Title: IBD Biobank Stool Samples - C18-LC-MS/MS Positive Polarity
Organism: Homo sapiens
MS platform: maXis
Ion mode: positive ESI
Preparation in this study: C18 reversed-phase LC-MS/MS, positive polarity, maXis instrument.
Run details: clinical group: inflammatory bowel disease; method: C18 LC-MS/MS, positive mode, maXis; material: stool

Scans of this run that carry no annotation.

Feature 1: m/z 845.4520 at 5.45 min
# top (over 50%)
437.1946 415.2122 119.0858
# high (15 to 50%)
435.2715 416.2151 367.1463 300.1137 281.1397 233.0765 135.0801

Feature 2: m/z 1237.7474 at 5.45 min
# top (over 50%)
846.4553 845.4530
# high (15 to 50%)
847.4568
# mid (4 to 15%)
848.4725 843.4399 824.5331 823.5435 821.5359 434.1858 367.1480

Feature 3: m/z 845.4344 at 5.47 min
# top (over 50%)
437.1835 415.2039 135.0776 119.0839
# high (15 to 50%)
453.1589 416.2075 367.1427 300.1054 281.1339 233.0710

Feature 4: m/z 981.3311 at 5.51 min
# top (over 50%)
567.1371
# high (15 to 50%)
568.1415 453.1440
# mid (4 to 15%)
585.1510 473.1504 472.1563 471.1549 437.1834 433.0717 339.0829

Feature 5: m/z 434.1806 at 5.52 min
# top (over 50%)
166.0364 119.0843
# high (15 to 50%)
303.1152 233.0721 153.0294 144.0235 135.0792 107.0846
# mid (4 to 15%)
203.0188 133.0622

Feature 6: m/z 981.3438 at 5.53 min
# top (over 50%)
567.1448
# high (15 to 50%)
568.1460 471.1604 433.0703
# mid (4 to 15%)
585.1670 585.1543 569.1470 489.1720 473.1639 453.1524

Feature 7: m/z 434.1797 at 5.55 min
# top (over 50%)
166.0366
# high (15 to 50%)
303.1187 203.0189 153.0282 144.0231 135.0784 119.0841 107.0831
# mid (4 to 15%)
185.0112 175.0410

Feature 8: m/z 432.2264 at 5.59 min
# top (over 50%)
166.0341 135.0767
# high (15 to 50%)
233.0697 175.0371 144.0206 119.0825 107.0834
# mid (4 to 15%)
185.0067 138.0186 133.0614

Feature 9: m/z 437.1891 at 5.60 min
# top (over 50%)
437.1877
# mid (4 to 15%)
435.2689 303.1161 166.0388
# low (up to 4%)
304.1198 259.0870 169.0461 153.0252 144.0245 135.0768

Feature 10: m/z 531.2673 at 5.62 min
# top (over 50%)
119.0843
# mid (4 to 15%)
531.2626 429.2072 411.1957 263.1257 166.0371 157.0975 135.0790 133.0616 104.0590

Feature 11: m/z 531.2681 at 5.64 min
# top (over 50%)
119.0838
# high (15 to 50%)
263.1244 135.0780 133.0622 120.0869
# mid (4 to 15%)
412.1966 411.1941 157.0972 133.1027 129.0486

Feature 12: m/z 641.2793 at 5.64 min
# top (over 50%)
233.0735 166.0368
# high (15 to 50%)
300.1095 175.0436
# mid (4 to 15%)
367.1439 291.0306 167.0469 144.0205 133.0628 119.0838

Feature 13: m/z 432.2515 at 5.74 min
# top (over 50%)
166.0426 119.0887
# high (15 to 50%)
317.1451 233.0809 203.0267 153.0372 135.0839 133.0673 131.0215 107.0895

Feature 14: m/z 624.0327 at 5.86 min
# top (over 50%)
622.0285
# high (15 to 50%)
540.0049
# mid (4 to 15%)
624.0300 558.0155 477.9879 415.9735 413.9785
# low (up to 4%)
475.9955 393.9692 331.9548

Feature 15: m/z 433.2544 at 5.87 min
# top (over 50%)
175.0440 166.0373 135.0810 133.0630 119.0838
# high (15 to 50%)
289.0377 185.0111 154.9998 138.0262 111.0199

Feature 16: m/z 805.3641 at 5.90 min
# top (over 50%)
437.1905
# high (15 to 50%)
438.1937
# mid (4 to 15%)
391.1654
# low (up to 4%)
481.1337 439.1932 393.2049 392.2337 360.9793 303.1193 119.0824

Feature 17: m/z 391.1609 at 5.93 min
# top (over 50%)
391.1599
# mid (4 to 15%)
389.2889 388.3247 331.1801 331.0788 329.1777 170.0146 156.0162 149.0422 136.0822

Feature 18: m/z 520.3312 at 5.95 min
# top (over 50%)
184.0709
# high (15 to 50%)
520.3317 104.1051
# mid (4 to 15%)
502.3229 437.1821 258.1021 185.0730 166.0568 124.9977 105.1095

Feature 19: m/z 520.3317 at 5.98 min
# top (over 50%)
184.0709
# high (15 to 50%)
520.3336 104.1052
# mid (4 to 15%)
502.3218 212.0301 185.0735 124.9984
# low (up to 4%)
233.0813 175.0466 98.9828

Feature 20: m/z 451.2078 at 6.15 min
# top (over 50%)
451.2070
# high (15 to 50%)
405.1633 387.1582 271.9290 225.1924 166.9999 150.9865
# mid (4 to 15%)
324.9942 275.1013 234.1996

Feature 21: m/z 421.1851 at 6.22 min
# top (over 50%)
421.1877
# high (15 to 50%)
357.2297 355.1812 339.2084 331.2020 275.1455 211.1994 165.9996 152.8814 100.0811

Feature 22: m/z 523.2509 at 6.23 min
# top (over 50%)
523.2493
# mid (4 to 15%)
490.6642 462.1843 437.1762 411.1171 402.1707 360.3132 346.3845 251.7668 184.0739

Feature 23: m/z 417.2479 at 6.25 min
# top (over 50%)
417.2470 133.0598 119.0823
# high (15 to 50%)
415.2908 349.2287 315.2141 163.0090 150.9187 135.1149 135.0747

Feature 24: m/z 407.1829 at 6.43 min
# top (over 50%)
407.1821
# mid (4 to 15%)
359.2374 344.1678 311.1842 309.1446 247.1218 243.2158 241.1401 233.0783 149.9501

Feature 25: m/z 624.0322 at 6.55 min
# top (over 50%)
622.0289
# mid (4 to 15%)
558.0168 540.0042 477.9873 475.9934
# low (up to 4%)
455.9876 415.9745 413.9752 393.9720 331.9513

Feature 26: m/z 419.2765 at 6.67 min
# top (over 50%)
419.2776
# mid (4 to 15%)
341.2486 283.9173 265.9633 224.0035 174.0782 137.0637 127.1118 107.0829 95.0580

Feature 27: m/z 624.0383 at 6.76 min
# top (over 50%)
622.0288
# high (15 to 50%)
540.0065
# mid (4 to 15%)
558.0152 477.9897 475.9944
# low (up to 4%)
541.0090 455.9856 416.9598 393.9687 269.9374

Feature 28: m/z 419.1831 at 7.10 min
# top (over 50%)
419.1827
# high (15 to 50%)
417.2650 331.2094
# mid (4 to 15%)
357.2345 324.0701 315.2268 304.0153 285.1075 233.1055 133.0926

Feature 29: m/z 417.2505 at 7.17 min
# top (over 50%)
417.2501
# high (15 to 50%)
315.2206 257.1350
# mid (4 to 15%)
357.2281 356.2184 339.2103 301.1331 285.1041 266.9521 141.0687

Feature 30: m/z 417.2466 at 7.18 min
# top (over 50%)
417.2461
# high (15 to 50%)
357.2331 315.2178 301.1318 285.1003 266.9506
# mid (4 to 15%)
407.1992 316.2204 257.1315 241.1533

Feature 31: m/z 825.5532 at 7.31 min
# top (over 50%)
825.5527
# mid (4 to 15%)
740.3627 593.6259 583.1102 521.6126 481.2798 442.1935 421.0145 340.2260 209.0908

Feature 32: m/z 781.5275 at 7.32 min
# top (over 50%)
781.5255
# mid (4 to 15%)
635.4001 594.4640 539.2119 533.1202 433.1530 417.2584 415.2568 281.0542 221.1419

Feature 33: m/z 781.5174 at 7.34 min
# top (over 50%)
781.5190
# mid (4 to 15%)
779.7183 301.1347 257.0477
# low (up to 4%)
521.3627 484.6740 343.1586 337.2048 158.9597 133.0592

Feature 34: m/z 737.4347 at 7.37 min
# top (over 50%)
737.4326
# low (up to 4%)
693.3303 602.5986 540.7261 425.0192 405.1733 355.0887 219.1494 210.0702 91.0518

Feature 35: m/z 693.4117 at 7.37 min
# top (over 50%)
693.4110
# mid (4 to 15%)
419.1467
# low (up to 4%)
527.1589 349.6636 319.1631 301.1143 296.9385 203.0034 136.9210 134.0830

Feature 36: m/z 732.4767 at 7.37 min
# top (over 50%)
547.2807 177.0946 133.0733
# high (15 to 50%)
732.4688 548.2766 493.2045 419.1365 337.2429 308.1012 161.1015

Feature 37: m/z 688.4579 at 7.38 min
# top (over 50%)
503.2572 177.0938 133.0740
# high (15 to 50%)
688.4556 685.3889 459.2344 291.1997
# mid (4 to 15%)
415.2154 363.0811 136.9210

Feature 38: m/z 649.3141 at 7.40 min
# top (over 50%)
649.3133
# low (up to 4%)
494.5430 481.1671 373.0628 371.1464 319.1009 301.0753 216.8316 177.0733 158.9382

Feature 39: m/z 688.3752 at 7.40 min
# top (over 50%)
503.2026 177.0746 133.0577
# high (15 to 50%)
221.0914
# mid (4 to 15%)
688.3840 504.2132 485.1877 371.1458 309.1303 265.1020

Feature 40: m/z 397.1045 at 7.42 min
# top (over 50%)
135.0475 107.0599
# high (15 to 50%)
207.0524 133.0325 119.0572
# mid (4 to 15%)
157.0622 142.0414 129.0222 108.0621 105.0446

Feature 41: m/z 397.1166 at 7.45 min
# top (over 50%)
135.0515 107.0620
# high (15 to 50%)
207.0565 136.0546 133.0361 119.0594 105.0472
# mid (4 to 15%)
149.0645 145.0680 108.0636

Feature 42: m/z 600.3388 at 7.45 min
# top (over 50%)
415.1666 177.0739 133.0577
# high (15 to 50%)
416.1737
# mid (4 to 15%)
600.3449 371.1470 319.0978 283.1169 239.0996 221.0894

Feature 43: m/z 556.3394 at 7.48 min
# top (over 50%)
371.1590 133.0622
# high (15 to 50%)
327.1400 283.1206 177.0805
# mid (4 to 15%)
277.1611 265.1127 221.1009 178.0807 134.0656

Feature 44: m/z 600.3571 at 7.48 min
# top (over 50%)
415.1767 313.0984 133.0629
# high (15 to 50%)
371.1613 319.1643 314.0980 301.0824 177.0800
# mid (4 to 15%)
327.1388 265.1097

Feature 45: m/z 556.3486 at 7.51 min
# top (over 50%)
371.1636 177.0814 133.0632
# high (15 to 50%)
327.1463 221.1024 89.0457
# mid (4 to 15%)
372.1703 301.0915 178.0832 175.0627

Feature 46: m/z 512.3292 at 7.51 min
# top (over 50%)
327.1468 133.0634
# high (15 to 50%)
283.1247 239.1064 177.0813
# mid (4 to 15%)
376.1634 328.1485 178.0865 134.0949 134.0682

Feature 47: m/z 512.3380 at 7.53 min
# top (over 50%)
327.1516 133.0655
# high (15 to 50%)
328.1522 283.1288 221.1048 177.0862
# mid (4 to 15%)
357.1787 295.8741 239.1191 195.0905

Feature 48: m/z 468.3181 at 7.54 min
# top (over 50%)
283.1320 177.0856 133.0652
# high (15 to 50%)
297.0258 284.1349 239.1150 195.0930 155.0178
# mid (4 to 15%)
258.9751 234.1006

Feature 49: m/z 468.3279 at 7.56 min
# top (over 50%)
283.1377 133.0683
# high (15 to 50%)
284.1443 240.1408 239.1184 221.1067 195.0960 177.0889
# mid (4 to 15%)
409.1444 399.1749

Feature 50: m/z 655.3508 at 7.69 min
# top (over 50%)
355.1344 337.1263
# high (15 to 50%)
356.1371 351.1913 338.1306
# mid (4 to 15%)
373.1412 353.1326 352.1968 336.1198 335.1135

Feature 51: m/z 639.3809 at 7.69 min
# top (over 50%)
357.1722 339.1645
# high (15 to 50%)
639.3799 375.1798 358.1731 340.1696 321.1570
# mid (4 to 15%)
376.1815 337.2172 323.2031

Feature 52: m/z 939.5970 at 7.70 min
# top (over 50%)
639.3817
# high (15 to 50%)
640.3842 375.1805 357.1729 339.1649
# mid (4 to 15%)
641.3848 376.1851 358.1753 340.1672

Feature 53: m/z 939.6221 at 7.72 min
# top (over 50%)
639.3987
# high (15 to 50%)
640.4000 375.1899 357.1823 339.1725
# mid (4 to 15%)
641.4047 358.1846 340.1753
# low (up to 4%)
376.1937 355.1640

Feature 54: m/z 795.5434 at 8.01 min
# top (over 50%)
795.5423
# mid (4 to 15%)
283.2625 133.0858
# low (up to 4%)
594.1590 592.3660 469.4532 455.1556 341.0626 337.2774 191.7849

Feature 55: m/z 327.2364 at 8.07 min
# top (over 50%)
327.2378
# mid (4 to 15%)
310.3304 306.1892 259.0840 206.9055 135.1238 129.0857 127.0118 108.9656 53.9786

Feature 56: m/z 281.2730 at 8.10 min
# top (over 50%)
149.0362
# high (15 to 50%)
150.0412 95.0924 93.0772
# mid (4 to 15%)
179.0126 161.1450 149.1456 136.1311 119.0952 113.1249

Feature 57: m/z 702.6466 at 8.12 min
# top (over 50%)
177.1414 133.1075
# high (15 to 50%)
702.6458 504.3914 503.3881 415.3264 363.3455 321.2888 221.1746 134.1114

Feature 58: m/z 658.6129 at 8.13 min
# top (over 50%)
177.1411 133.1072
# high (15 to 50%)
460.3544 459.3534 321.2944 221.1720
# mid (4 to 15%)
658.6179 359.3087 327.2532 134.1119

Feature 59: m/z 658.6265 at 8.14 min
# top (over 50%)
459.3622 177.1440 133.1098
# high (15 to 50%)
658.6216
# mid (4 to 15%)
460.3640 321.2989 243.2133 239.1942 221.1768 134.1112

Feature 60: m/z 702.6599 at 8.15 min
# top (over 50%)
503.3969 177.1425 133.1089
# high (15 to 50%)
505.3992 363.3480 265.2115 239.1933 221.1765 175.1269 96.9744

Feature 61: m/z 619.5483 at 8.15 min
# top (over 50%)
619.5502
# mid (4 to 15%)
540.1052 478.0722 394.0362 321.2971
# low (up to 4%)
558.1155 476.0795 456.0681 416.0478 414.0528

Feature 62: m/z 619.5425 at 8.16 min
# top (over 50%)
619.5432
# mid (4 to 15%)
558.1108 540.0972 321.2923
# low (up to 4%)
478.0717 476.0724 456.0657 414.0470 394.0370 322.2955

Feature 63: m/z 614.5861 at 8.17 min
# top (over 50%)
415.3239 177.1412 133.1084
# mid (4 to 15%)
614.5815 371.2915 327.2885 327.2589 301.1837 221.1758 134.1116

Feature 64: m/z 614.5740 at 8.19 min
# top (over 50%)
415.3153 177.1376 133.1059
# high (15 to 50%)
614.5747 416.3195 327.2797 265.2027 221.1705 134.1108
# mid (4 to 15%)
178.1384

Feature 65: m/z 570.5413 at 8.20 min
# top (over 50%)
371.2829 177.1381 133.1059
# mid (4 to 15%)
373.2864 372.2852 284.2177 283.2167 221.1725 178.1423 134.1054

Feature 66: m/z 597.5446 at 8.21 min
# top (over 50%)
177.1367 133.1056
# high (15 to 50%)
415.3130 321.2853 301.1850 175.1203 134.1129
# mid (4 to 15%)
299.3042 253.2877 117.0272

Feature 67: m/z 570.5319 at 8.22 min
# top (over 50%)
371.2753 177.1354 133.1026
# high (15 to 50%)
372.2770 327.2476
# mid (4 to 15%)
283.2155 222.1698 221.1662 178.1398 175.1176

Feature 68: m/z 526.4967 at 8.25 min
# top (over 50%)
327.2413 133.1025
# high (15 to 50%)
177.1339 134.1058
# mid (4 to 15%)
355.2527 328.2480 283.2107 239.1804 221.1643 195.1508

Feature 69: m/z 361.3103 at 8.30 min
# top (over 50%)
361.3087
# high (15 to 50%)
358.7987 198.1494 169.1414 168.1320 98.9857
# mid (4 to 15%)
199.1572 189.0568 135.1328 85.8872

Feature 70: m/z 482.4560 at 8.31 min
# top (over 50%)
283.2043 177.1311 133.1002
# high (15 to 50%)
377.2759 284.2090 239.1736
# mid (4 to 15%)
195.1427 151.1163 140.0860 134.1006

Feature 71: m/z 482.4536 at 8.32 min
# top (over 50%)
283.2025 133.0990
# high (15 to 50%)
239.1725 177.1306
# mid (4 to 15%)
377.2749 284.2057 221.1599 195.1441 135.1006 134.1035

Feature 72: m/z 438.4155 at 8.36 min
# top (over 50%)
239.1687 133.0978
# high (15 to 50%)
355.2429 337.2272 240.2168 201.0300 195.1399 178.1329 177.1268 167.0283

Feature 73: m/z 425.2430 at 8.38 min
# top (over 50%)
425.2430 365.2171
# mid (4 to 15%)
377.2621 369.1772 366.2202 327.1613 309.1503 281.1543 207.0775 98.9819

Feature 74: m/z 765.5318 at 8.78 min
# top (over 50%)
765.5313
# mid (4 to 15%)
729.2933 548.3369 495.3675 309.9537 303.1848 285.1765 267.1623 115.0784 103.1156

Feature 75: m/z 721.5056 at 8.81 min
# top (over 50%)
721.5070
# low (up to 4%)
489.2985 349.2577 333.1873 315.0738 285.1754 276.0586 273.1830 189.0040 138.9110

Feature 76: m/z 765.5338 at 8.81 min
# top (over 50%)
765.5308
# mid (4 to 15%)
702.3347 495.3677 383.1563 376.1616 303.2291 303.1851 286.1757 285.1679 267.1614

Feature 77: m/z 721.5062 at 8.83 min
# top (over 50%)
721.5084
# low (up to 4%)
630.8703 376.0653 350.2169 349.2281 303.1839 298.0874 169.0331 133.0853 107.0462

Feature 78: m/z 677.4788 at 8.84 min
# top (over 50%)
677.4820
# low (up to 4%)
619.0734 587.3770 393.2611 379.1244 335.2093 320.0151 319.2013 271.1335 254.2919

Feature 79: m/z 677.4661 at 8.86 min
# top (over 50%)
677.4669
# mid (4 to 15%)
133.0807
# low (up to 4%)
595.7129 461.2738 393.2510 376.2303 375.2502 335.2367 307.1554 304.2519

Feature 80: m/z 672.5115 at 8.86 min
# top (over 50%)
459.2701 177.1083 133.0823
# high (15 to 50%)
672.5153 460.2696 327.1951 221.1329
# mid (4 to 15%)
394.2639 302.1372 301.1372

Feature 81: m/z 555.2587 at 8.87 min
# top (over 50%)
555.2578
# high (15 to 50%)
319.1544
# mid (4 to 15%)
421.1775 398.7263 391.0358 364.0772 347.1654 285.1657 115.0867 106.0712

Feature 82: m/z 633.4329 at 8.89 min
# top (over 50%)
633.4327
# low (up to 4%)
516.1578 507.1234 470.5408 458.1198 393.2432 341.2317 317.1706 304.2516 175.0495

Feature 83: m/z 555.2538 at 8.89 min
# top (over 50%)
555.2498
# high (15 to 50%)
438.1007 436.0520 406.7190 299.1246 285.1654 167.1357 165.0300 148.0769 120.0877

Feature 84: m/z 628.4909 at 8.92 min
# top (over 50%)
415.2491 133.0839
# high (15 to 50%)
628.4922 416.2486 371.2250 327.2241 327.2007 177.1105
# mid (4 to 15%)
283.1711 221.1371

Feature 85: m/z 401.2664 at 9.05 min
# top (over 50%)
401.2664
# high (15 to 50%)
399.3444 291.9392 129.0218 115.9635
# mid (4 to 15%)
311.9376 222.0150 161.0634 133.9694 117.9579

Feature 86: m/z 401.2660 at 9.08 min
# top (over 50%)
401.2657
# mid (4 to 15%)
399.3502 363.3533 349.2463 311.1963 274.9762 252.0443 181.0523 160.9776 137.9777

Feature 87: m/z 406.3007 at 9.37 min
# top (over 50%)
406.3022
# high (15 to 50%)
339.2199 327.2276 321.2076 305.1158 209.0540 195.1227 170.0114 168.0448 107.0730

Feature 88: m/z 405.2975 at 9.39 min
# top (over 50%)
405.2951
# mid (4 to 15%)
344.2017 343.2215 339.2119 296.1583 269.1634 247.1692 226.0885 133.0898 128.1069

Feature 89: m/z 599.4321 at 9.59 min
# top (over 50%)
337.2027
# high (15 to 50%)
355.2092 338.2090 320.1971 319.1918
# mid (4 to 15%)
325.2093 321.2325 223.0937 184.8858 141.1686

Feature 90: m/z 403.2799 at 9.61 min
# top (over 50%)
403.2785
# high (15 to 50%)
343.2709 337.2020 319.1895
# mid (4 to 15%)
344.2611 309.9731 200.9644 175.0019 135.9253 97.9908

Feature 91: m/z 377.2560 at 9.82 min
# top (over 50%)
377.2552
# high (15 to 50%)
208.1781 113.0553
# mid (4 to 15%)
313.3561 281.1370 171.1125 167.0161 149.1295 135.1154 133.1052

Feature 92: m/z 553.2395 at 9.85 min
# top (over 50%)
553.2407
# mid (4 to 15%)
420.1714 419.1669
# low (up to 4%)
497.9530 337.2023 327.2193 318.9042 295.2813 178.0905 119.0850

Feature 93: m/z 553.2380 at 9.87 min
# top (over 50%)
553.2382
# mid (4 to 15%)
419.1689
# low (up to 4%)
452.1202 420.1731 322.0915 318.9066 301.1327 279.1958 263.1211 119.0825

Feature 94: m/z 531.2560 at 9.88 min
# top (over 50%)
119.0818
# high (15 to 50%)
263.1217 133.0605
# mid (4 to 15%)
243.0882 177.0843 171.1119 135.0781 129.0529 120.0847 107.0825

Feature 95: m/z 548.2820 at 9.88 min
# top (over 50%)
119.0816
# high (15 to 50%)
263.1198 133.0609
# mid (4 to 15%)
531.2599 135.0764 129.0506 120.0852
# low (up to 4%)
264.1254 237.1545 157.0933

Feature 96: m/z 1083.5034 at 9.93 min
# top (over 50%)
553.2451
# high (15 to 50%)
554.2491
# mid (4 to 15%)
555.2499 533.2734 532.2684 531.2645 119.0833
# low (up to 4%)
264.1263 263.1200 133.0623

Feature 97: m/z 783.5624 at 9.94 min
# top (over 50%)
355.2562
# high (15 to 50%)
357.2707 356.2610
# mid (4 to 15%)
729.5275 711.5267 553.2582 358.2758 337.2454 245.1479 107.0800

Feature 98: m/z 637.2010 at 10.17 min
# top (over 50%)
581.1476
# high (15 to 50%)
637.2007 582.1500 525.0943 393.0219 336.9695
# mid (4 to 15%)
583.1530 526.0952 469.0397 147.0923

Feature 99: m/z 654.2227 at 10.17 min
# top (over 50%)
637.1998 581.1472
# high (15 to 50%)
638.2018 582.1505 525.0919 393.0216 336.9675
# mid (4 to 15%)
583.1531 526.0953 147.0904

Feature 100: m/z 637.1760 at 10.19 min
# top (over 50%)
581.1249
# high (15 to 50%)
637.1751 582.1279 525.0729 393.0062 336.9550
# mid (4 to 15%)
526.0760 469.0206 394.0096 147.0866

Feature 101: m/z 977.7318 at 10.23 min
# top (over 50%)
659.1501
# high (15 to 50%)
660.1520
# mid (4 to 15%)
662.1588 661.1540 637.1722 581.1246 343.1494
# low (up to 4%)
638.1837 582.1249 345.1675

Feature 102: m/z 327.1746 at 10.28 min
# top (over 50%)
327.1754
# high (15 to 50%)
291.2593 215.1705 152.1192
# mid (4 to 15%)
325.1562 230.0976 200.9664 191.1448 187.0734 148.0916

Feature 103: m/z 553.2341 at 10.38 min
# top (over 50%)
553.2339
# high (15 to 50%)
419.1704 313.1930 295.1758
# mid (4 to 15%)
420.1741 415.0530 385.1747 360.2728 331.2027 285.0968

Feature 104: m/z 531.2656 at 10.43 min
# top (over 50%)
119.0834
# high (15 to 50%)
133.0633
# mid (4 to 15%)
367.9889 264.1305 263.1236 165.0203 157.9906 135.0772 120.0977 84.8868

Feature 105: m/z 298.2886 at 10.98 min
# top (over 50%)
298.2881
# high (15 to 50%)
116.0984
# mid (4 to 15%)
296.1787 257.2255 198.1214 154.0445 138.1246 136.1067 132.0423 118.1009

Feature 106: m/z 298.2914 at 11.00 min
# top (over 50%)
298.2920
# high (15 to 50%)
215.8694 200.1875 194.9490 103.0669
# mid (4 to 15%)
295.1911 244.2687 203.8696 172.1612 135.1113

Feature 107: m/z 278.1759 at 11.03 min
# top (over 50%)
149.0164
# high (15 to 50%)
117.0625
# mid (4 to 15%)
249.1396 214.0193 204.1415 192.0763 155.0794 122.0327 121.0211 116.9572

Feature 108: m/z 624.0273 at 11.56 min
# top (over 50%)
622.0210
# high (15 to 50%)
539.9994
# mid (4 to 15%)
558.0093 477.9848 475.9877 415.9668 413.9754 393.9646
# low (up to 4%)
624.0245 331.9487

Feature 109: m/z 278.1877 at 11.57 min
# top (over 50%)
149.0218
# high (15 to 50%)
278.1836 205.0983 186.1243
# mid (4 to 15%)
175.1508 174.9062 166.9878 156.8912 153.0656 141.9858

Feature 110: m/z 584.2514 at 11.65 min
# top (over 50%)
299.1338
# high (15 to 50%)
300.1362 286.1234
# mid (4 to 15%)
329.2365 301.1396 297.1192 284.1032 271.1026 227.1102 211.0890

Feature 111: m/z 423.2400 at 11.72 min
# top (over 50%)
341.1894 189.0003 181.0455 173.0059 170.9915
# high (15 to 50%)
199.0222 184.9798 158.9915 130.9961 116.9791

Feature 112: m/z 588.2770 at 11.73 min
# top (over 50%)
301.1459
# high (15 to 50%)
302.1511 288.1379
# mid (4 to 15%)
300.1344 299.1307 273.1507
# low (up to 4%)
588.2729 347.1964 289.1403

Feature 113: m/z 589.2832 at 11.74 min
# top (over 50%)
301.1468
# high (15 to 50%)
302.1503 288.1377
# mid (4 to 15%)
587.2682 303.1496 299.1307 289.1436
# low (up to 4%)
587.3993 273.1208 229.1296

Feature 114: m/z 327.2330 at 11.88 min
# top (over 50%)
327.2308
# high (15 to 50%)
303.2939 285.2786 256.2641 223.2216 203.8898 149.1303 137.1399 98.9748 74.0333

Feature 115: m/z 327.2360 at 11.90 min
# top (over 50%)
327.2378
# high (15 to 50%)
285.2892 284.2981 232.8648
# mid (4 to 15%)
283.2038 253.9070 235.8958 189.0132 156.0930 150.0604

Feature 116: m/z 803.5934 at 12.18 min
# top (over 50%)
413.2940
# high (15 to 50%)
415.2899 414.2934
# mid (4 to 15%)
803.5823 413.3508 401.3246 340.1309 301.1575 115.8462 108.0465

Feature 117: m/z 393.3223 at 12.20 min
# top (over 50%)
149.0326
# high (15 to 50%)
150.0350
# mid (4 to 15%)
393.3190 313.1848 184.9998 175.0003 167.0438 157.0249 126.9788
# low (up to 4%)
185.0222

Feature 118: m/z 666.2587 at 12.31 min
# top (over 50%)
621.2095
# high (15 to 50%)
623.2131 622.2117 565.1597 510.1026 453.0419 279.0684 223.0122
# mid (4 to 15%)
509.1052 193.0081
